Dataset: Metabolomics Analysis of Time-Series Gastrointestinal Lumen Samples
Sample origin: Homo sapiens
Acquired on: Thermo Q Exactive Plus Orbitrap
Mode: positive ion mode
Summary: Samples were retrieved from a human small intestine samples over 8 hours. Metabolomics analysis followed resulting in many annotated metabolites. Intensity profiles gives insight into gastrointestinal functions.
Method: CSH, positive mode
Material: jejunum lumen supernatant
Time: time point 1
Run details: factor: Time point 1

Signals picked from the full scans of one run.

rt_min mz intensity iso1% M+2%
3.85 164.137 9.9e4 - -
3.86 142.997 3.0e5 - -
3.87 626.351 1.6e5 - -
3.87 210.059 1.2e5 - -
3.87 214.120 1.1e5 - -
3.88 502.346 2.3e5 37 -
3.88 603.467 1.3e5 - -
3.88 547.404 1.1e5 - -
3.89 589.451 1.6e5 - -
3.89 449.155 8.3e4 - -
3.89 377.303 7.7e4 - -
3.90 214.109 2.4e5 - -
3.90 831.577 1.5e5 - -
3.90 464.433 1.4e5 - -
3.90 410.857 1.3e5 - -
3.90 142.160 1.2e5 - -
3.90 140.998 1.1e5 - -
3.91 278.894 1.9e5 - -
3.91 214.116 1.5e5 - -
3.91 366.324 9.9e4 - -
3.91 164.921 7.3e4 - -
3.92 466.887 1.4e5 - -
3.92 302.307 7.9e4 - -
3.93 460.365 1.2e5 - -
3.94 466.381 8.3e4 - -
3.94 420.406 2.2e5 - -
3.94 346.882 1.6e5 - -
3.94 457.273 1.5e5 - -
3.94 398.899 1.3e5 - -
3.94 463.355 9.3e4 - -
3.94 214.061 9.0e4 - -
3.95 506.422 4.0e5 38 -
3.95 520.438 2.8e5 39 -
3.95 356.911 2.8e5 - -
3.95 225.210 2.5e5 - -
3.95 158.035 1.1e5 - -
3.95 159.027 1.1e5 - -
3.95 196.157 9.3e4 - -
3.95 422.883 9.2e4 - -
3.95 160.032 8.3e4 - -
